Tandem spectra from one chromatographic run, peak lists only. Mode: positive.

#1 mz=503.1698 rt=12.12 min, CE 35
320.735 40
356.057 100
356.910 32
367.405 97
405.125 81
415.309 32
429.433 57
457.913 40
485.186 24

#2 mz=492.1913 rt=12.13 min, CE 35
146.971 5
147.983 100
183.055 12
344.723 3
346.158 30
473.924 2

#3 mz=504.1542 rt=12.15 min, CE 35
148.038 100
358.291 6
368.183 7
371.423 5
486.431 6

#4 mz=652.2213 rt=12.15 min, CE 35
258.907 4
288.819 62
324.949 100
338.974 7
343.170 3
469.055 4
472.014 10
486.784 80
490.064 12
500.732 4
504.141 10
505.003 27
505.735 4
515.998 3
534.270 3
536.025 3
607.963 3
634.244 16

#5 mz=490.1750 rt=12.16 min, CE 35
148.009 100
265.247 7
360.112 21
361.214 35
378.053 8
379.136 43

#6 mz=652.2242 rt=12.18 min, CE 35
253.044 9
258.737 7
271.148 13
288.167 9
288.849 53
306.886 19
320.957 3
324.964 100
343.034 15
468.169 3
472.298 5
486.388 10
487.048 47
504.269 8
505.021 14
505.951 4
554.334 7
634.251 13

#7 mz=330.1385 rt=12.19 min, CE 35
130.101 3
133.925 3
148.034 100
156.083 6
239.038 19
252.021 3
285.178 4
285.913 2
287.108 3
311.924 18
312.831 3

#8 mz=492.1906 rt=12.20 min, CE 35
148.016 100
183.026 10
344.710 5
345.718 2

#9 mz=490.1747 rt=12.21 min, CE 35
147.985 100
175.131 6
264.153 9
360.115 40
361.217 37
378.289 50
379.127 49
403.130 6
408.946 9

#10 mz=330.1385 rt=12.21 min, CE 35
102.071 3
129.977 12
147.994 100
210.157 2
239.137 12
294.845 3
311.343 4
312.240 10

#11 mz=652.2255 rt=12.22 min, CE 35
241.185 5
258.973 5
270.956 19
276.922 7
288.784 40
307.123 8
310.072 5
324.914 100
342.757 31
472.143 9
486.863 45
490.248 8
504.582 21
505.206 14
531.103 4
554.245 5
610.904 5
633.036 6

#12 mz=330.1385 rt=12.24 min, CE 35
130.093 4
148.018 100
165.115 3
183.219 3
238.971 30
312.174 14

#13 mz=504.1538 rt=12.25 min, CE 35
147.896 100
170.051 25
324.051 18
357.221 16
459.725 42

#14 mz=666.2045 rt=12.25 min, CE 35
228.825 2
292.948 4
303.116 6
310.139 3
320.373 20
321.078 100
324.808 66
335.100 3
338.218 4
338.918 85
356.820 13
483.034 10
483.863 9
500.435 8
519.076 6
519.721 3
568.204 12
648.077 7

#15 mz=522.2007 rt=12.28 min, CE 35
147.997 100
163.186 6
183.036 38
272.037 8
312.111 12
325.221 14
339.853 26
370.160 7
375.068 8
407.314 9
424.324 18
429.195 11

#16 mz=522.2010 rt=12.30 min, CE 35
147.033 6
148.072 100
183.083 36
297.855 22
323.656 8
325.043 10
341.070 8
429.956 8
469.026 11
503.866 10
504.951 5

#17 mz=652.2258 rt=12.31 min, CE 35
211.238 9
258.762 12
271.792 10
289.116 18
307.227 16
310.188 38
325.065 100
325.704 12
338.737 9
342.755 27
399.285 14
405.347 9
431.397 20
471.025 16
490.034 55
491.036 87
616.823 13
633.273 14

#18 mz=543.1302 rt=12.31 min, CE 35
363.153 14
381.088 100

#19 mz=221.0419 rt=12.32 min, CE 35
84.014 8
84.971 4
89.961 2
120.974 2
123.036 4
129.944 20
131.047 28
132.032 5
156.175 2
160.922 2
165.002 3
166.963 7
174.028 13
186.011 8
201.038 2
203.143 100
204.251 7

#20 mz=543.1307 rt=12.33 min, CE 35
363.160 9
381.120 100

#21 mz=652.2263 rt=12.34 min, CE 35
288.941 21
310.070 13
325.026 100
326.160 44
399.768 10
451.833 24
472.367 11
486.939 37
490.331 88
491.225 64
505.393 12
532.796 12
635.278 14

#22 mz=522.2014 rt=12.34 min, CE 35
147.979 100
163.049 25
307.299 12
324.968 79
340.194 11
342.898 49
486.896 65
504.270 10
505.098 11

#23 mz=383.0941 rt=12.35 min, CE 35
186.977 4
214.241 10
221.098 19
232.986 5
237.273 3
242.119 2
277.081 7
285.236 3
291.184 66
292.137 100
293.196 21
320.073 3
339.236 6
347.281 3
354.161 3
365.212 92
366.091 8

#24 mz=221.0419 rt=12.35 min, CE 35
84.006 9
84.962 10
92.043 13
112.963 22
121.959 11
130.035 21
131.030 31
153.084 4
159.084 3
165.068 6
174.003 8
175.075 12
184.991 8
186.012 12
189.895 5
202.105 26
203.092 100
204.080 16

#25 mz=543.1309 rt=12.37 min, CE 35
363.101 9
381.114 100

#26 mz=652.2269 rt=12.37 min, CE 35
288.889 4
306.933 3
310.167 12
324.984 75
342.331 3
342.989 7
472.215 3
486.830 5
489.999 100

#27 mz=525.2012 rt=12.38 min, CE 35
255.859 4
362.875 33
434.361 2
443.684 100
444.727 5
490.183 3
506.982 5

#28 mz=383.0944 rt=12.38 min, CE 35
182.965 3
201.086 5
210.225 3
211.140 5
212.063 4
217.057 6
221.045 26
286.145 10
291.135 67
292.080 85
293.157 3
306.829 2
338.322 21
341.402 3
360.226 2
365.009 100
366.127 13

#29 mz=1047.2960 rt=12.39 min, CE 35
930.499 100

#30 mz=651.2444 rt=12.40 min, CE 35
271.094 19
397.808 13
487.698 100
515.252 18
516.205 34
517.414 24
606.082 22
633.099 50

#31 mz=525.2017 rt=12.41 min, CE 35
270.806 12
272.149 17
333.264 13
344.929 49
362.945 63
426.877 10
444.347 100
444.966 17
453.005 9
506.892 38
508.367 26

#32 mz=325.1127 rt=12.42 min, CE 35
162.985 8
212.118 3
268.157 100
269.155 20
271.048 3
288.849 5

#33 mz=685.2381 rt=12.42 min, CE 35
272.120 37
324.859 55
355.216 77
432.005 37
482.229 33
487.044 40
504.946 34
522.104 100
639.638 88

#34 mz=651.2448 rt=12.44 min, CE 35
307.165 21
324.996 100
326.130 54
451.031 25
487.915 67
488.750 19
519.038 34
531.135 25

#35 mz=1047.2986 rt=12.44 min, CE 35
640.652 100

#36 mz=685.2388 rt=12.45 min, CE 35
217.125 54
325.023 48
436.306 60
504.851 79
505.808 100
507.255 54
513.333 79
521.823 73
538.976 60
564.882 67
603.661 54
648.937 60
666.807 55

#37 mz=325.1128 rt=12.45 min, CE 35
96.978 3
126.963 5
144.916 10
162.938 29
212.051 4
252.941 3
258.951 3
268.149 100
269.165 20
270.980 10
288.824 30
307.095 5

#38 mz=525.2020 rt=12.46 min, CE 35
183.152 13
362.360 15
363.375 46
434.198 21
443.424 71
444.326 100

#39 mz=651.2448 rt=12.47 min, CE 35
218.986 33
271.107 64
308.135 35
308.927 43
310.145 36
324.858 97
326.267 61
327.112 21
403.360 64
487.207 56
488.198 100
488.868 62
531.996 36
633.287 24

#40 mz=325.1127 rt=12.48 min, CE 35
96.983 5
126.942 9
144.946 18
162.893 57
212.079 3
253.057 5
258.873 10
268.173 100
269.172 18
271.040 20
288.202 7
288.984 61
307.093 9

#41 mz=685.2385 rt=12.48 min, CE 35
306.715 42
325.333 35
343.019 100
438.943 38
486.943 91
505.093 39
520.267 70
648.459 27

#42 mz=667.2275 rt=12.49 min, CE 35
199.054 28
466.977 22
482.519 17
486.959 100
504.600 38
505.229 54
531.537 24
534.060 26
612.681 15
648.142 28
648.899 72

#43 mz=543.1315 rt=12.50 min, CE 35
363.111 3
381.142 100
382.127 9

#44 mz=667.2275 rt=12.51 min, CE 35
325.209 100
342.890 12
486.949 58
505.015 26
532.381 11
648.404 25

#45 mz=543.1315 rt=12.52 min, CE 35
363.209 2
381.118 100
382.142 11

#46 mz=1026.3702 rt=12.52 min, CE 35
762.530 77
880.474 100

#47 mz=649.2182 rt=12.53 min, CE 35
270.988 4
289.057 3
324.962 100
439.209 11
486.882 73
559.108 5

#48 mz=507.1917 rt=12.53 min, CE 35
182.870 100
475.181 100
504.953 90

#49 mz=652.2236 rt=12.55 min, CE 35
310.201 15
325.176 62
469.161 7
487.012 9
489.002 30
490.092 100

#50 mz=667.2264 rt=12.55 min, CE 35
343.139 26
456.015 11
486.869 100
648.867 53

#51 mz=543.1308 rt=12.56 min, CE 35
363.216 3
381.119 100
382.182 10

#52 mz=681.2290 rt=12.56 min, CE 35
403.315 6
518.937 100
543.232 14
545.208 18
583.462 4
637.341 3
661.491 2

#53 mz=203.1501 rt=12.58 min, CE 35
69.901 6
87.922 36
115.124 8
115.917 60
132.985 7
157.984 100
172.122 13
185.048 5
186.120 2

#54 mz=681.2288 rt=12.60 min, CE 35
337.165 8
499.010 7
499.940 4
515.067 7
518.937 100
524.296 8
528.647 4
543.134 7
545.381 18

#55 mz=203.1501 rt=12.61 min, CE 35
69.912 5
87.945 38
115.047 12
116.013 56
133.053 15
157.996 100
172.055 34
185.064 5
186.098 2

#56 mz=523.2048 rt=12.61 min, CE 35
324.363 61
341.291 100
387.359 45
407.073 84
425.039 77
505.667 77
507.959 53

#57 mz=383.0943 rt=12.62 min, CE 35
221.043 10
266.231 5
291.051 4
293.219 2
323.128 6
338.146 6
339.218 2
364.430 10
365.158 100
366.160 19

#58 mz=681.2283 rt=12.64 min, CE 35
336.994 7
339.320 5
341.844 9
380.020 6
486.989 8
500.985 7
518.940 100
535.055 38
543.310 14
545.312 61
591.375 9

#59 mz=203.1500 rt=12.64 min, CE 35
69.982 5
87.931 30
114.996 18
116.026 46
133.042 31
158.002 75
172.032 100
185.042 5

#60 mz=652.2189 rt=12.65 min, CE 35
198.940 31
310.172 41
324.933 100
389.306 16
489.997 82
634.383 15

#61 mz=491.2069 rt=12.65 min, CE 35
146.930 100
148.056 18
296.143 20
310.882 20
393.263 17
400.913 17
419.037 23
444.320 20
473.036 17

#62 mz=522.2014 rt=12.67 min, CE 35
298.335 14
325.035 100
343.020 57
346.245 35
370.178 8
405.686 47
449.448 8
450.834 18
486.504 54
504.804 36

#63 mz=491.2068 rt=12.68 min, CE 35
147.073 100
304.246 11
311.187 21
346.105 15
401.039 8
445.056 11

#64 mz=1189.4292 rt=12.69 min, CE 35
1043.499 100

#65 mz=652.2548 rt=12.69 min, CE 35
271.014 16
289.002 15
296.152 20
310.330 19
324.894 42
355.979 14
490.088 100
502.002 12
505.206 47
554.356 15
606.565 11
633.588 11

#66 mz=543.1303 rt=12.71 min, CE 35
363.135 5
381.068 100

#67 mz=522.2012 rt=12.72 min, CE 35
271.155 18
325.055 100
342.724 77
361.954 11
392.165 14
403.236 13
406.161 46
424.232 29
461.722 8
478.241 15
486.422 14
487.539 22
503.148 10
504.103 61
504.813 28

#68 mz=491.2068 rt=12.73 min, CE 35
146.138 18
146.983 100
265.048 13
303.275 18
311.026 10
399.313 17
402.938 12
437.758 15
446.883 14

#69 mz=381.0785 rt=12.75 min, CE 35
201.046 97
209.121 3
219.086 100
235.144 5
244.957 2
265.310 2
277.157 4
280.239 2
281.097 2
290.016 6
291.102 2
300.011 3
316.228 2
321.248 2
336.257 2
362.290 3
363.256 35

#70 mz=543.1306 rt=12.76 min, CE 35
261.055 3
320.974 7
363.114 12
381.069 100
423.073 2
451.419 2

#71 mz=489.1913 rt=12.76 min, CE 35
147.118 100
292.246 67
379.313 91

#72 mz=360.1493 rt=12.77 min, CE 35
127.066 3
162.859 5
179.962 4
197.993 8
288.343 3
289.014 14
306.840 12
324.770 100
341.268 4
342.298 12
343.012 64

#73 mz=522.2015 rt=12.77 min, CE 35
301.063 28
312.999 30
314.948 45
324.970 71
330.977 36
342.163 19
342.981 36
405.852 100

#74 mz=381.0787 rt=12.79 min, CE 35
200.972 95
218.999 100
235.234 3
260.981 2
273.201 2
290.251 6
337.419 5
363.274 14

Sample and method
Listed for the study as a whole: Petroselinum crispum, blank sample
Acquired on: LTQ-FT (Thermo Fisher Scientific)
Sample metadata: cultivar: Paramount; treatment: cultivation shelf grown; organism: Petroselinum crispum
Project: LC-MS analysis of parsley
